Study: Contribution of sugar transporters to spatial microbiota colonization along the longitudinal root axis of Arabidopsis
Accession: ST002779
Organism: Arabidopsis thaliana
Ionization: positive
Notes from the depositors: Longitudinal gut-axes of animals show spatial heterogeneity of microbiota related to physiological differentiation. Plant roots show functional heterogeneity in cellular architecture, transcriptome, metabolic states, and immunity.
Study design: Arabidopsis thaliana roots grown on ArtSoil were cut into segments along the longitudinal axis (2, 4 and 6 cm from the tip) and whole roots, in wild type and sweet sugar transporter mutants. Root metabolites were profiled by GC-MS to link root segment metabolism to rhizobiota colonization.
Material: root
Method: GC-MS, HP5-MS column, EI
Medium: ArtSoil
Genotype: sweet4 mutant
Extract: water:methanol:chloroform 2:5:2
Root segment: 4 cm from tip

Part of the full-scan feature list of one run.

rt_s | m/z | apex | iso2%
1027 | 183.1 | 2.0e4 | -
1032 | 333.1 | 4.0e4 | 19
1032 | 103.0 | 2.0e4 | -
1037 | 355.1 | 9.1e4 | 23
1037 | 73.1 | 7.0e4 | -
1037 | 221.1 | 6.8e4 | 13
1037 | 207.0 | 3.2e4 | 15
1037 | 295.1 | 1.9e4 | 20
1038 | 429.1 | 9.3e4 | 30
1038 | 281.0 | 5.2e4 | 20
1038 | 341.0 | 2.0e4 | 25
1043 | 218.1 | 2.1e4 | 9
1070 | 315.1 | 1.8e4 | 17
1070 | 299.1 | 1.7e4 | 14
1075 | 73.1 | 5.3e4 | -
1075 | 299.1 | 4.4e4 | 16
1075 | 387.1 | 3.5e4 | 23
1094 | 73.1 | 9.3e4 | -
1094 | 207.0 | 4.7e4 | 13
1094 | 221.1 | 8.8e4 | 13
1094 | 281.0 | 8.6e4 | 18
1094 | 355.1 | 8.3e4 | 25
1094 | 429.1 | 8.2e4 | -
1094 | 503.2 | 3.9e4 | -
1094 | 341.0 | 2.7e4 | 24
1094 | 431.1 | 2.5e4 | 21
1094 | 295.1 | 2.5e4 | 22
1095 | 191.0 | 1.7e4 | -
1095 | 217.1 | 1.9e4 | -
1113 | 318.1 | 2.2e4 | 16
1119 | 204.1 | 2.8e4 | 11
1137 | 204.1 | 3.0e4 | 11
1141 | 204.1 | 4.6e4 | 10
1148 | 73.1 | 8.9e4 | -
1148 | 355.1 | 1.5e5 | 23
1148 | 221.1 | 1.1e5 | 14
1148 | 281.0 | 9.9e4 | 18
1148 | 429.1 | 7.1e4 | -
1148 | 207.0 | 5.9e4 | 13
1148 | 503.2 | 3.5e4 | -
1148 | 295.1 | 3.3e4 | 18
1148 | 341.0 | 2.9e4 | 24
1148 | 431.1 | 2.2e4 | 12
1171 | 186.1 | 2.6e4 | 7
1197 | 143.1 | 3.4e4 | -
1198 | 361.2 | 3.0e6 | 16
1198 | 217.1 | 9.1e5 | 11
1198 | 73.1 | 6.7e5 | 11
1198 | 437.2 | 4.8e5 | 21
1198 | 147.1 | 4.6e5 | 13
1198 | 271.1 | 3.6e5 | 12
1198 | 169.0 | 2.9e5 | 8
1198 | 103.1 | 2.0e5 | 5
1198 | 451.2 | 2.0e5 | 22
1198 | 243.1 | 2.0e5 | 29
1198 | 129.0 | 1.9e5 | 23
1198 | 319.2 | 1.8e5 | -
1198 | 191.1 | 1.5e5 | 12
1198 | 204.1 | 9.2e4 | -
1198 | 331.1 | 9.0e4 | 25
1198 | 205.1 | 8.0e4 | -
1198 | 230.1 | 7.5e4 | -
1198 | 189.1 | 6.8e4 | -
1198 | 320.1 | 6.7e4 | -
1198 | 229.1 | 5.8e4 | -
1198 | 257.1 | 5.5e4 | -
1198 | 133.0 | 5.2e4 | 13
1198 | 117.0 | 4.8e4 | 14
1198 | 231.1 | 4.8e4 | -
1198 | 157.0 | 4.7e4 | 17
1198 | 305.1 | 3.5e4 | -
1198 | 259.1 | 3.3e4 | 12
1198 | 155.0 | 3.1e4 | -
1198 | 203.1 | 3.1e4 | -
1198 | 321.1 | 3.1e4 | 12
1198 | 345.1 | 2.8e4 | -
1198 | 215.1 | 2.6e4 | -
1198 | 291.1 | 2.6e4 | -
1198 | 206.1 | 2.1e4 | -
1198 | 347.1 | 2.1e4 | 26
1198 | 247.1 | 1.9e4 | 20
1198 | 241.1 | 1.8e4 | -
1198 | 306.1 | 1.8e4 | -
1198 | 355.1 | 1.7e5 | 24
1198 | 221.1 | 1.6e5 | 13
1198 | 429.1 | 1.3e5 | -
1198 | 281.0 | 1.1e5 | 18
1198 | 207.0 | 7.9e4 | 14
1198 | 295.1 | 4.7e4 | 21
1198 | 431.1 | 3.9e4 | 19
1198 | 341.0 | 3.4e4 | 29
1198 | 450.2 | 2.3e4 | -
1198 | 369.1 | 2.2e4 | 27
1198 | 503.2 | 2.9e4 | -
1207 | 239.2 | 2.5e4 | 4
1207 | 204.1 | 2.8e4 | -
1235 | 185.1 | 4.9e4 | -
1235 | 361.2 | 2.0e4 | 16
1240 | 204.1 | 3.2e4 | 11
1240 | 217.1 | 1.9e4 | -
1240 | 361.2 | 2.3e4 | 19
1244 | 355.1 | 1.1e5 | 23
1244 | 221.1 | 1.1e5 | 13
1244 | 429.1 | 9.8e4 | 30
1244 | 281.0 | 9.4e4 | 19
1244 | 73.1 | 8.0e4 | -
1244 | 295.1 | 3.7e4 | 21
1244 | 503.2 | 3.4e4 | -
1244 | 341.0 | 2.9e4 | 23
1244 | 369.1 | 1.8e4 | 24
1267 | 267.2 | 2.4e4 | -
1272 | 267.2 | 2.7e4 | -
1288 | 73.1 | 6.3e4 | -
1288 | 341.0 | 2.4e4 | 26
1288 | 355.1 | 9.4e4 | 23
1288 | 221.1 | 8.8e4 | 14
1288 | 281.0 | 7.6e4 | 20
1288 | 429.1 | 6.5e4 | 30
1288 | 295.1 | 3.0e4 | 23
1288 | 503.1 | 2.6e4 | -
1297 | 204.1 | 2.5e4 | -
1298 | 217.1 | 2.6e4 | -
1298 | 191.0 | 2.3e4 | -
1317 | 73.1 | 6.4e4 | -
1317 | 324.2 | 4.9e4 | 13
1317 | 361.2 | 4.4e4 | 17
1317 | 217.1 | 4.4e4 | 13
1320 | 204.1 | 1.5e5 | 9
1320 | 191.1 | 3.2e4 | -
1329 | 73.1 | 6.4e4 | -
1329 | 355.1 | 8.0e4 | 23
1329 | 221.1 | 7.6e4 | 15
1329 | 281.0 | 6.8e4 | 19
1329 | 429.1 | 5.3e4 | -
1329 | 341.0 | 2.1e4 | 27
1329 | 431.1 | 1.7e4 | 14
1329 | 295.1 | 2.6e4 | 20
1329 | 503.2 | 1.8e4 | -
1365 | 217.1 | 2.7e4 | -
1373 | 281.0 | 4.8e4 | 19
1373 | 221.1 | 4.6e4 | 14
1373 | 355.1 | 4.4e4 | 26
1373 | 429.1 | 3.2e4 | -
1383 | 297.1 | 2.7e4 | 18
1399 | 129.0 | 2.0e4 | -
1400 | 343.3 | 1.9e4 | 8
1400 | 382.4 | 1.8e4 | 7
1411 | 83.1 | 3.9e4 | -
1411 | 255.2 | 3.0e4 | 16
1411 | 394.3 | 2.2e4 | 8
1411 | 133.0 | 2.0e4 | -
1411 | 69.1 | 1.9e4 | -
1411 | 129.0 | 3.0e4 | -
1411 | 484.5 | 2.1e4 | 13
1421 | 217.1 | 2.4e4 | -
1421 | 393.2 | 2.0e4 | 23
1422 | 221.1 | 3.2e4 | 15
1422 | 355.1 | 2.9e4 | -
1422 | 429.1 | 2.0e4 | 29
1435 | 107.1 | 4.4e4 | -
1435 | 69.1 | 2.4e4 | -
1435 | 91.1 | 2.0e4 | -
1435 | 357.4 | 1.6e5 | 4
1435 | 129.1 | 1.5e5 | 22
1435 | 381.4 | 6.9e4 | 7
1435 | 73.1 | 5.8e4 | -
1435 | 145.1 | 5.3e4 | -
1435 | 95.1 | 5.2e4 | -
1435 | 121.1 | 5.2e4 | -
1435 | 255.2 | 4.6e4 | 10
1435 | 356.3 | 4.3e4 | -
1435 | 119.1 | 4.3e4 | -
1435 | 133.1 | 4.0e4 | -
1435 | 159.1 | 3.8e4 | -
1435 | 161.1 | 3.5e4 | -
1435 | 109.1 | 3.4e4 | -
1435 | 275.3 | 3.2e4 | 5
1435 | 163.1 | 3.1e4 | 29
1435 | 160.1 | 2.9e4 | -
1435 | 149.1 | 2.9e4 | -
1435 | 143.1 | 2.8e4 | -
1435 | 120.1 | 2.6e4 | -
1435 | 85.1 | 2.5e4 | 7
1435 | 93.1 | 2.5e4 | -
1435 | 71.1 | 2.5e4 | -
1435 | 97.1 | 1.9e4 | -
1435 | 203.1 | 1.9e4 | -
1435 | 123.1 | 1.9e4 | -
1435 | 111.1 | 1.8e4 | 25
1436 | 396.4 | 1.7e5 | 7
1436 | 486.5 | 6.8e4 | 13
1436 | 81.1 | 3.6e4 | -
1436 | 105.1 | 3.2e4 | -
1436 | 135.1 | 3.2e4 | -
1436 | 213.1 | 2.6e4 | -
1436 | 217.1 | 2.5e4 | 21
1436 | 471.4 | 2.2e4 | 10
1436 | 173.1 | 2.1e4 | -
1480 | 221.1 | 2.2e4 | -
1480 | 355.1 | 1.9e4 | 28
